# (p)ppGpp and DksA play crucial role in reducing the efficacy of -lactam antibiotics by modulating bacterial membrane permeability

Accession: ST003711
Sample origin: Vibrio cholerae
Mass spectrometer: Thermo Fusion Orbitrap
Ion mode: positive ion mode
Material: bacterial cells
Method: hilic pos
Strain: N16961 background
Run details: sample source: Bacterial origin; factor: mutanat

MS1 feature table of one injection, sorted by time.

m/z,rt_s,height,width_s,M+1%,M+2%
287.780,250,2.2e4,55,-,-
259.165,250,2.2e4,11,-,-
157.122,250,1.8e4,352,-,-
350.327,250,1.8e4,232,-,-
361.712,250,1.5e4,51,-,-
861.570,250,1.5e4,27,-,-
845.596,250,1.3e4,30,-,-
610.184,250,1.2e4,165,-,-
842.638,250,1.1e4,32,-,-
908.384,250,9.8e3,28,-,-
862.531,250,9.0e3,30,-,-
906.387,250,8.9e3,27,-,-
513.572,250,8.2e3,50,-,-
826.664,250,8.1e3,48,-,-
291.775,250,8.0e3,28,-,-
172.851,250,7.7e3,44,-,-
423.666,250,7.5e3,53,-,-
342.087,250,7.5e3,9,-,-
569.534,250,7.3e3,21,-,-
99.081,250,6.3e3,76,-,-
855.578,250,6.1e3,30,-,-
950.243,250,5.4e3,32,-,-
694.374,250,5.2e3,14,-,-
805.734,250,5.0e3,23,-,-
146.081,250,4.7e3,16,-,-
260.761,252,5.2e4,119,-,-
338.688,252,4.2e4,115,-,-
485.258,252,1.4e4,152,-,-
798.782,252,1.2e4,32,-,-
836.646,252,1.2e4,28,-,-
534.291,252,1.1e4,149,-,-
878.505,252,9.3e3,28,-,-
266.753,252,7.4e3,74,-,-
158.096,252,6.7e3,158,-,-
490.548,252,6.7e3,114,-,-
273.803,252,6.6e3,55,-,-
904.389,252,6.5e3,21,-,-
284.805,252,5.6e3,12,-,-
137.107,252,5.5e3,20,-,-
540.517,252,5.5e3,23,-,-
224.793,252,5.3e3,16,-,-
139.148,252,5.0e3,60,-,-
871.481,252,4.7e3,30,-,-
153.127,252,4.6e3,21,-,-
336.691,254,6.1e4,119,-,-
859.573,254,1.6e4,34,-,-
840.641,254,1.5e4,30,-,-
340.685,254,1.5e4,62,-,-
864.528,254,1.3e4,30,-,-
170.854,254,1.2e4,32,-,-
821.708,254,9.8e3,28,-,-
887.455,254,8.9e3,50,-,-
884.497,254,8.4e3,46,-,-
922.361,254,8.1e3,27,-,-
883.460,254,7.2e3,41,-,-
889.452,254,6.7e3,46,-,-
913.339,254,6.0e3,27,-,-
920.364,254,5.3e3,20,-,-
886.494,254,5.2e3,23,-,-
925.319,254,5.1e3,23,-,-
104.992,254,4.9e3,16,-,-
353.222,256,2.9e4,186,-,-
318.720,256,2.5e4,117,-,-
244.093,256,2.4e4,23,-,-
188.825,256,1.9e4,117,-,-
838.643,256,1.5e4,44,-,-
815.717,256,1.5e4,32,-,-
136.022,256,1.4e4,223,-,-
866.525,256,1.4e4,25,-,-
452.608,256,1.4e4,92,-,-
880.502,256,1.3e4,30,-,-
801.740,256,1.2e4,25,-,-
282.049,256,1.1e4,23,-,-
857.576,256,1.0e4,34,-,-
320.288,256,8.9e3,241,-,-
901.432,256,8.9e3,37,-,-
847.593,256,8.9e3,44,-,-
799.743,256,8.9e3,43,-,-
903.428,256,8.8e3,27,-,-
419.671,256,8.7e3,48,-,-
868.522,256,8.3e3,85,-,-
188.128,256,7.2e3,41,-,-
844.635,256,7.0e3,28,-,-
905.426,256,6.8e3,34,-,-
587.505,256,6.6e3,39,-,-
924.358,256,6.3e3,46,-,-
692.377,256,6.1e3,20,-,-
899.434,256,5.9e3,43,-,-
827.625,256,5.7e3,16,-,-
848.554,256,5.7e3,30,-,-
818.675,256,5.3e3,21,-,-
136.105,256,5.1e3,34,-,-
235.190,256,5.1e3,69,-,-
167.048,256,5.1e3,12,-,-
564.480,256,4.6e3,20,-,-
308.243,258,3.0e4,345,-,-
813.720,258,7.2e3,80,-,-
888.416,258,5.9e3,21,-,-
262.180,258,5.7e3,30,-,-
199.206,258,5.5e3,25,-,-
141.913,258,5.3e3,39,-,-
172.094,259,1.9e4,9,-,-
820.672,259,8.9e3,46,-,-
474.574,259,7.9e3,117,-,-
685.204,259,7.1e3,170,-,-
349.733,259,6.7e3,51,-,-
306.264,259,6.6e3,64,-,-
602.471,259,6.5e3,20,-,-
306.272,259,5.5e3,21,-,-
632.421,259,5.1e3,21,-,-
931.310,259,5.1e3,23,-,-
865.564,259,4.9e3,28,-,-
112.051,261,5.3e4,32,-,-
188.068,261,2.2e4,11,-,-
817.714,261,1.9e4,27,-,-
819.711,261,1.7e4,27,-,-
796.785,261,1.6e4,44,-,-
794.787,261,1.3e4,43,-,-
843.599,261,1.3e4,32,-,-
148.097,261,1.3e4,11,-,-
824.667,261,1.2e4,39,-,-
106.086,261,1.0e4,9,-,-
800.779,261,1.0e4,30,-,-
448.254,261,9.6e3,90,-,-
752.929,261,8.6e3,30,-,-
841.601,261,8.5e3,83,-,-
834.649,261,7.7e3,74,-,-
929.313,261,7.3e3,32,-,-
756.923,261,7.3e3,25,-,-
298.097,261,6.8e3,46,-,-
778.813,261,6.7e3,23,-,-
927.316,261,6.5e3,37,-,-
771.861,261,6.0e3,20,-,-
248.186,261,5.8e3,27,-,-
911.342,261,5.6e3,34,-,-
532.440,261,5.5e3,12,-,-
926.355,261,5.4e3,28,-,-
304.300,263,5.9e4,9,22,9
202.144,263,1.9e4,28,-,-
473.265,263,1.7e4,7,-,-
309.227,263,1.0e4,218,-,-
502.244,263,8.1e3,69,-,-
435.316,263,7.1e3,50,-,-
530.629,263,6.9e3,18,-,-
254.902,263,6.3e3,11,-,-
306.740,263,5.8e3,46,-,-
764.349,263,5.1e3,14,-,-
247.094,265,4.4e4,76,-,-
216.928,265,3.2e4,14,-,-
178.972,265,2.0e4,14,-,-
297.217,265,1.1e4,71,-,-
818.359,265,1.0e4,143,-,-
462.817,265,6.3e3,9,-,-
334.954,265,6.2e3,7,-,-
493.604,265,5.6e3,43,-,-
662.520,265,5.6e3,21,-,-
350.816,265,5.4e3,12,-,-
442.720,265,5.3e3,9,-,-
200.954,265,5.2e3,9,-,-
130.086,265,4.9e3,27,-,-
273.167,265,4.7e3,11,-,-
606.559,265,4.7e3,21,-,-
232.902,266,4.9e4,16,-,-
306.834,266,4.0e4,16,-,-
268.878,266,3.8e4,16,-,-
364.793,266,2.1e4,16,-,-
382.764,266,1.9e4,16,-,-
270.876,266,1.7e4,14,-,-
252.904,266,1.6e4,16,-,-
366.790,266,1.6e4,16,-,-
681.484,266,1.6e4,166,44,-
234.900,266,1.2e4,16,-,-
684.203,266,1.2e4,112,-,-
350.928,266,1.1e4,11,-,-
365.707,266,1.1e4,57,-,-
388.884,266,9.6e3,11,-,-
198.007,266,8.8e3,12,-,-
263.139,266,8.1e3,12,-,-
384.762,266,6.5e3,23,-,-
410.866,266,6.2e3,7,-,-
451.173,266,5.6e3,32,-,-
338.342,266,4.7e3,23,-,-
290.860,268,2.8e4,16,-,-
402.212,268,2.7e4,12,-,-
380.767,268,2.2e4,16,-,-
308.832,268,2.1e4,16,-,-
456.697,268,1.4e4,14,-,-
721.507,268,1.4e4,50,53,-
440.723,268,1.3e4,14,-,-
505.184,268,1.3e4,46,-,-
196.944,268,1.1e4,14,-,-
458.694,268,8.7e3,20,-,-
274.886,268,8.7e3,12,-,-
326.837,268,8.1e3,14,-,-
588.588,268,7.3e3,20,-,-
839.289,268,7.3e3,41,-,-
604.562,268,7.1e3,18,-,-
368.788,268,5.9e3,9,-,-
522.597,268,5.7e3,51,-,-
333.853,268,5.4e3,11,-,-
